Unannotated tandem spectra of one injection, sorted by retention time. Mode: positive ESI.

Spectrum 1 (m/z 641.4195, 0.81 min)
dominant (above 50% of base peak) | 325.2017 / 341.1967
major (15-50%) | 326.2041 / 327.2183 / 339.1840
minor (4-15%) | 323.1862 / 342.2029 / 602.0272

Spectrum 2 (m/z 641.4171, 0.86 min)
dominant (above 50% of base peak) | 325.2025 / 341.1981
major (15-50%) | 326.2052 / 327.2166 / 339.1804
minor (4-15%) | 323.1852 / 328.2198 / 340.1838 / 342.2033 / 602.0150

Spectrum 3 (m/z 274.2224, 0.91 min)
dominant (above 50% of base peak) | 242.1948
major (15-50%) | 274.2236
minor (4-15%) | 243.1963

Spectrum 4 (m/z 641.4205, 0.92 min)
dominant (above 50% of base peak) | 325.2025 / 341.1973
major (15-50%) | 326.2069 / 327.2180 / 339.1831
minor (4-15%) | 323.1876 / 328.2199 / 337.1638 / 342.2029 / 343.2127 / 602.0233

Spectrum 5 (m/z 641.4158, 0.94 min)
dominant (above 50% of base peak) | 325.2027 / 341.1982
major (15-50%) | 326.2039 / 327.2168 / 342.2018
minor (4-15%) | 323.1883 / 328.2251 / 339.1815 / 340.1859 / 343.2088 / 602.0182

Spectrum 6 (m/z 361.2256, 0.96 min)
dominant (above 50% of base peak) | 361.2252
major (15-50%) | 359.2075
minor (4-15%) | 107.0529 / 119.0559 / 121.0335 / 132.0593 / 133.0716 / 143.0589 / 147.0890 / 149.1057 / 159.0909 / 163.0860 / 171.0938
trace (below 4%) | 301.2122

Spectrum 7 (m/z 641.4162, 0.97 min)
dominant (above 50% of base peak) | 325.2012 / 341.1983
major (15-50%) | 326.2065 / 327.2198
minor (4-15%) | 323.1864 / 328.2235 / 339.1804 / 342.1999 / 343.2114 / 602.0237 / 622.0309

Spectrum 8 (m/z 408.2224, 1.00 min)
dominant (above 50% of base peak) | 390.2104
major (15-50%) | 391.2144 / 392.2085
minor (4-15%) | 105.0363 / 107.0539 / 119.0561 / 159.0898 / 195.0950 / 354.2354 / 393.2121 / 408.2223

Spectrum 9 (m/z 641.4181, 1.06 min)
dominant (above 50% of base peak) | 325.2027 / 341.1976
major (15-50%) | 326.2068 / 327.2175 / 339.1848
minor (4-15%) | 328.2205 / 340.1890 / 342.2000 / 343.2101 / 602.0179

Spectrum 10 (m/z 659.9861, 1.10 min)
dominant (above 50% of base peak) | 341.1982
major (15-50%) | 325.2018 / 342.2009 / 355.1806 / 357.1926 / 359.2088
minor (4-15%) | 326.2047 / 327.2131 / 340.1799 / 343.2132 / 355.2133 / 356.2180 / 360.2116

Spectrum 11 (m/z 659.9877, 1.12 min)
dominant (above 50% of base peak) | 341.1991
major (15-50%) | 342.2030 / 343.2138 / 355.1777 / 357.1932 / 359.2096
minor (4-15%) | 325.2023 / 326.2065 / 339.1834 / 340.1814 / 344.2166 / 355.2144 / 358.1944 / 360.2100

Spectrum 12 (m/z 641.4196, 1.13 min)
dominant (above 50% of base peak) | 325.2016 / 341.1974
major (15-50%) | 326.2038 / 327.2168 / 339.1835
minor (4-15%) | 328.2241 / 337.1660 / 340.1850 / 342.1997 / 343.1760 / 602.0201

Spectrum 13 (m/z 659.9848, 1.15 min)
dominant (above 50% of base peak) | 341.1978
major (15-50%) | 339.1821 / 342.2016 / 343.2125 / 355.1790 / 355.2122 / 357.1946 / 359.2098
minor (4-15%) | 220.9180 / 325.2010 / 327.2185 / 340.1870 / 356.2129 / 361.2268

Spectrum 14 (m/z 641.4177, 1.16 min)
dominant (above 50% of base peak) | 325.2014 / 341.1976
major (15-50%) | 326.2060 / 327.2185 / 339.1833
minor (4-15%) | 323.1850 / 328.2196 / 342.2017 / 343.2106 / 602.0189

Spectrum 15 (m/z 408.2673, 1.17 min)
dominant (above 50% of base peak) | 170.1301 / 408.2666
minor (4-15%) | 86.0261 / 171.1337

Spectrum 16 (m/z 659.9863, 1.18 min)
dominant (above 50% of base peak) | 341.1964
major (15-50%) | 325.2036 / 339.1801 / 342.2009 / 343.2113 / 355.1798 / 355.2163 / 357.1931 / 359.2071
minor (4-15%) | 327.2166 / 340.1860 / 356.1822 / 358.1938 / 359.1707

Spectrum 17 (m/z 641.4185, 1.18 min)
dominant (above 50% of base peak) | 325.2018 / 341.1969
major (15-50%) | 326.2053 / 327.2183 / 339.1850
minor (4-15%) | 323.1871 / 328.2193 / 342.2000 / 602.0230

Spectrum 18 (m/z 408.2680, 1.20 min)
dominant (above 50% of base peak) | 170.1304 / 408.2657
minor (4-15%) | 171.1342 / 280.1754 / 281.1818 / 341.1977

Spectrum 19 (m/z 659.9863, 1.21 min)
dominant (above 50% of base peak) | 341.1984
major (15-50%) | 342.2011 / 343.2125 / 357.1937 / 359.2097
minor (4-15%) | 325.2023 / 327.2148 / 339.1839 / 345.1923 / 345.2299 / 355.1772 / 355.2094 / 360.2138 / 361.2278

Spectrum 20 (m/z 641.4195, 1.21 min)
dominant (above 50% of base peak) | 325.2017 / 341.1975
major (15-50%) | 326.2050 / 327.2171 / 339.1819
minor (4-15%) | 323.1849 / 328.2207 / 342.2001 / 357.1978 / 602.0135

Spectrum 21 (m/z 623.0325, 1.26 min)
dominant (above 50% of base peak) | 540.0035 / 623.0319
major (15-50%) | 393.9627 / 455.9822 / 475.9887 / 477.9844 / 558.0147
minor (4-15%) | 289.9295 / 331.9427 / 351.9506 / 413.9691 / 415.9657 / 457.9783 / 541.0084

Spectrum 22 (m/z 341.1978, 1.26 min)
dominant (above 50% of base peak) | 341.1956
minor (4-15%) | 109.0734 / 110.9883 / 133.0716 / 145.0753 / 149.0700 / 161.0750 / 171.0919 / 200.9678 / 214.9068 / 267.1972 / 339.1819

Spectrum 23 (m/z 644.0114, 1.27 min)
dominant (above 50% of base peak) | 325.2021 / 341.1979
major (15-50%) | 326.2060 / 327.2158 / 339.1809 / 342.1987 / 644.0121
minor (4-15%) | 328.2218 / 340.1865 / 343.2137 / 602.0079

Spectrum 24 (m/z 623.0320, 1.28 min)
dominant (above 50% of base peak) | 540.0031 / 623.0313
major (15-50%) | 393.9629 / 455.9815 / 475.9901 / 477.9845 / 558.0143
minor (4-15%) | 289.9291 / 331.9431 / 351.9492 / 413.9686 / 415.9656 / 457.9789 / 541.0076

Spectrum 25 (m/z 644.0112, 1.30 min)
dominant (above 50% of base peak) | 325.2018 / 341.1983
major (15-50%) | 326.2047 / 327.2180 / 339.1804 / 342.2026 / 644.0096
minor (4-15%) | 327.1794 / 328.2214 / 343.2129 / 344.2190 / 602.0186

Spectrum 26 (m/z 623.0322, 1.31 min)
dominant (above 50% of base peak) | 540.0032 / 623.0316
major (15-50%) | 393.9627 / 455.9828 / 475.9888 / 477.9843 / 558.0151
minor (4-15%) | 289.9288 / 331.9425 / 351.9502 / 413.9695 / 415.9639 / 457.9777 / 541.0078

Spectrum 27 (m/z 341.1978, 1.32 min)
dominant (above 50% of base peak) | 341.1988
minor (4-15%) | 97.0300 / 121.0747 / 173.0724 / 339.1800
trace (below 4%) | 125.0303 / 171.0900 / 183.0965 / 204.8606 / 213.0556 / 213.1399 / 267.1917 / 300.2208

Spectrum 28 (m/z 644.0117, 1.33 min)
dominant (above 50% of base peak) | 325.2019 / 341.1978
major (15-50%) | 326.2046 / 327.2186 / 339.1820 / 342.2003 / 644.0112
minor (4-15%) | 328.2191 / 340.1895 / 343.2125 / 602.0280 / 622.0245

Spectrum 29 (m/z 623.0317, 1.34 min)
dominant (above 50% of base peak) | 540.0032 / 623.0317
major (15-50%) | 393.9626 / 455.9817 / 475.9889 / 477.9841 / 558.0156
minor (4-15%) | 289.9289 / 331.9432 / 351.9499 / 413.9704 / 415.9652 / 457.9782 / 541.0052

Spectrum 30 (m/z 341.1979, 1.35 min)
dominant (above 50% of base peak) | 341.1966
major (15-50%) | 339.1833
minor (4-15%) | 123.0517 / 145.0743 / 149.0705 / 161.1091 / 173.0685 / 177.1421 / 178.1461 / 187.1244 / 195.0952 / 213.0524 / 285.2078

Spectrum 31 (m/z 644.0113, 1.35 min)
dominant (above 50% of base peak) | 325.2029 / 327.2168 / 341.1982
major (15-50%) | 326.2072 / 339.1812 / 342.2013
minor (4-15%) | 328.2215 / 340.1862 / 343.2047 / 602.0259 / 644.0081

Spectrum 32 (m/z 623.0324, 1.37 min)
dominant (above 50% of base peak) | 540.0038 / 623.0316
major (15-50%) | 393.9621 / 455.9832 / 475.9903 / 477.9836 / 558.0162
minor (4-15%) | 289.9289 / 331.9422 / 351.9490 / 413.9691 / 415.9646 / 457.9773 / 541.0049

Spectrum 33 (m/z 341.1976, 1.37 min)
dominant (above 50% of base peak) | 341.1981
minor (4-15%) | 81.0338 / 105.0374 / 107.0569 / 137.0662 / 145.0738 / 147.0878 / 149.0695 / 171.0975 / 177.1364 / 183.0950 / 331.1982 / 339.1824
trace (below 4%) | 159.0901

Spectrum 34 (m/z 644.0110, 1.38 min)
dominant (above 50% of base peak) | 325.2013 / 341.1981
major (15-50%) | 326.2079 / 327.2168 / 328.2198 / 339.1808 / 342.2024 / 644.0095
minor (4-15%) | 343.2106 / 344.2188 / 602.0279

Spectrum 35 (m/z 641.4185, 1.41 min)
dominant (above 50% of base peak) | 325.2029 / 341.1980
major (15-50%) | 326.2050 / 327.2178 / 339.1826
minor (4-15%) | 323.1868 / 328.2228 / 340.1866 / 342.1986 / 343.2102 / 357.1918 / 602.0104

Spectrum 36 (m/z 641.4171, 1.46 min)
dominant (above 50% of base peak) | 325.2029 / 341.1985
major (15-50%) | 326.2061 / 327.2170 / 339.1844
minor (4-15%) | 323.1875 / 328.2228 / 340.1866 / 342.2037

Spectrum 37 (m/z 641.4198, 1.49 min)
dominant (above 50% of base peak) | 325.2020 / 341.1986
major (15-50%) | 326.2061 / 327.2166 / 339.1831 / 342.2033
minor (4-15%) | 323.1858 / 328.2178 / 602.0173 / 622.0308

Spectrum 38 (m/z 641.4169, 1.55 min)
dominant (above 50% of base peak) | 325.2014 / 341.1984
major (15-50%) | 326.2074 / 327.2188 / 339.1817 / 342.2014
minor (4-15%) | 323.1850 / 327.1803 / 328.2162 / 340.1903 / 343.2117 / 602.0211

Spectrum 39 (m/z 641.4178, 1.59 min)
dominant (above 50% of base peak) | 325.2024 / 341.1987
major (15-50%) | 326.2076 / 327.2172 / 339.1826
minor (4-15%) | 323.1871 / 328.2190 / 342.2067

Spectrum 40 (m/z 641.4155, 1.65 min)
dominant (above 50% of base peak) | 325.2016 / 341.1984
major (15-50%) | 326.2042 / 327.2177 / 339.1818 / 342.2000
minor (4-15%) | 323.1896 / 324.1944 / 328.2240 / 340.1876 / 343.2151 / 602.0206

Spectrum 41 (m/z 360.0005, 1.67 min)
dominant (above 50% of base peak) | 357.1942 / 358.1974
major (15-50%) | 81.0336 / 129.0388 / 130.9769 / 133.0724 / 157.0766 / 161.1114 / 183.0919 / 189.1073 / 199.1270 / 201.1022 / 301.2028 / 341.1642

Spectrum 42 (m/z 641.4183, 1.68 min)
dominant (above 50% of base peak) | 325.2012 / 341.1968
major (15-50%) | 326.2068 / 327.2170 / 339.1823
minor (4-15%) | 323.1914 / 328.2198 / 340.1847 / 342.2007 / 343.2126 / 602.0194

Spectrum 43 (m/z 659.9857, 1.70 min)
dominant (above 50% of base peak) | 341.1975 / 357.1935
major (15-50%) | 325.2026 / 327.2135 / 339.1838 / 342.2020 / 343.2076 / 355.1808 / 359.2090
minor (4-15%) | 326.2050 / 345.2302 / 356.1816 / 358.1935 / 361.2264

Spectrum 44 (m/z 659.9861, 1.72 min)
dominant (above 50% of base peak) | 341.1971 / 357.1932
major (15-50%) | 339.1807 / 342.2009 / 343.2137 / 355.1761 / 358.1959 / 359.2069
minor (4-15%) | 325.2000 / 326.2048 / 327.2204 / 340.1860 / 355.2122 / 361.2294

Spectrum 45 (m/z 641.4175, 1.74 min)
dominant (above 50% of base peak) | 325.2018 / 341.1971
major (15-50%) | 326.2053 / 327.2180 / 339.1807 / 342.2030
minor (4-15%) | 323.1891 / 340.1882 / 343.2094 / 602.0214 / 622.0266

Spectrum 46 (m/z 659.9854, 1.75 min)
dominant (above 50% of base peak) | 341.1977 / 357.1943
major (15-50%) | 325.2011 / 342.2015 / 355.1778
minor (4-15%) | 327.2165 / 339.1804 / 340.1841 / 343.2130 / 355.2145 / 356.1831 / 358.1981 / 359.2069 / 361.2231

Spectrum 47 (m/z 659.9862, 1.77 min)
dominant (above 50% of base peak) | 341.1977
major (15-50%) | 325.2005 / 342.2003 / 343.2108 / 355.1799 / 357.1946 / 359.2086
minor (4-15%) | 326.2078 / 327.2175 / 328.2197 / 339.1841 / 343.1736 / 355.2113 / 358.1980

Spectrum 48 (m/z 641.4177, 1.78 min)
dominant (above 50% of base peak) | 325.2018 / 341.1985
major (15-50%) | 326.2077 / 327.2173 / 339.1815
minor (4-15%) | 328.2186 / 340.1867 / 342.2006 / 343.2093 / 602.0238

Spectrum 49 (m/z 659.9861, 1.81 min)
dominant (above 50% of base peak) | 341.1980
major (15-50%) | 325.2030 / 342.2008 / 355.2131 / 357.1920
minor (4-15%) | 326.2027 / 327.2220 / 328.2200 / 339.1815 / 343.2136 / 355.1762 / 356.1835 / 356.2155 / 359.2077

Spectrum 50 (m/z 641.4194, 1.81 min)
dominant (above 50% of base peak) | 325.2018 / 341.1977
major (15-50%) | 326.2051 / 327.2167 / 339.1820 / 342.2017
minor (4-15%) | 328.2262 / 602.0256

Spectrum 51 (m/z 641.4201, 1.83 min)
dominant (above 50% of base peak) | 325.2016 / 341.1983
major (15-50%) | 326.2056 / 327.2166 / 339.1801
minor (4-15%) | 328.2210 / 337.1638 / 340.1909 / 342.1987 / 602.0225

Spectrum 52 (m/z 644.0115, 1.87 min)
dominant (above 50% of base peak) | 325.2016 / 341.1973
major (15-50%) | 326.2070 / 327.2188 / 339.1812
minor (4-15%) | 328.2221 / 340.1896 / 342.1992 / 343.2063 / 345.2318 / 602.0169 / 644.0106

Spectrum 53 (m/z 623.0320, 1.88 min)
dominant (above 50% of base peak) | 540.0035 / 623.0319
major (15-50%) | 393.9634 / 455.9831 / 475.9895 / 477.9857 / 558.0151
minor (4-15%) | 289.9290 / 331.9432 / 351.9504 / 413.9705 / 415.9662 / 457.9786 / 541.0069

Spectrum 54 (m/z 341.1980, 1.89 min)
dominant (above 50% of base peak) | 341.1974
major (15-50%) | 339.1815
minor (4-15%) | 105.0388 / 107.0537 / 145.0350 / 147.0937 / 149.0898 / 159.0893 / 163.1137 / 169.0775 / 188.8982 / 189.0829 / 199.1263 / 247.1811

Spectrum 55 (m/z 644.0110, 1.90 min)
dominant (above 50% of base peak) | 325.2014 / 341.1981
major (15-50%) | 326.2059 / 327.2180 / 328.2202 / 339.1827 / 342.2001
minor (4-15%) | 343.1838 / 343.2108 / 357.1946 / 602.0273 / 644.0095

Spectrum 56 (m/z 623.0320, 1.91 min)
dominant (above 50% of base peak) | 540.0039 / 623.0318
major (15-50%) | 393.9630 / 455.9833 / 475.9904 / 477.9855 / 558.0160
minor (4-15%) | 289.9289 / 331.9423 / 351.9484 / 413.9697 / 415.9651 / 457.9789 / 541.0071

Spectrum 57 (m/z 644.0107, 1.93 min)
dominant (above 50% of base peak) | 325.2023 / 341.1984
major (15-50%) | 326.2053 / 327.2177 / 339.1819 / 342.2013
minor (4-15%) | 328.2200 / 340.1870 / 343.2142 / 602.0260 / 644.0190

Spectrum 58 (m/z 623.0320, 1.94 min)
dominant (above 50% of base peak) | 540.0040 / 623.0316
major (15-50%) | 393.9623 / 455.9823 / 475.9884 / 477.9852 / 558.0152
minor (4-15%) | 269.9225 / 289.9295 / 331.9437 / 351.9484 / 413.9693 / 415.9633 / 541.0049

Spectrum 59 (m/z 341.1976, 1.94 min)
dominant (above 50% of base peak) | 341.1989
major (15-50%) | 339.1795
minor (4-15%) | 90.9428 / 95.0515 / 105.0403 / 119.0565 / 131.0602 / 133.0704 / 163.1096 / 183.0957 / 187.0906 / 246.1707
trace (below 4%) | 211.1291

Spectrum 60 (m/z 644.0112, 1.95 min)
dominant (above 50% of base peak) | 325.2030 / 341.1984
major (15-50%) | 326.2025 / 327.2159 / 328.2180 / 339.1806 / 342.2018 / 644.0129
minor (4-15%) | 323.1902 / 340.1838 / 343.2026 / 344.2140 / 602.0220 / 622.0289

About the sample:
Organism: Sarcophyton glaucum
Acquired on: maXis
Extract: dichloromethane-methanol (1:1)
Method: C18 reverse phase, ESI positive, maXis
Setting: Neco Channel
Material: soft coral crude extract
Latitude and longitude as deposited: 7.21 N, 134.38 E
Strain: S. glaucum clade F
Data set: Sarcophyton coral samples from Palau
Keywords: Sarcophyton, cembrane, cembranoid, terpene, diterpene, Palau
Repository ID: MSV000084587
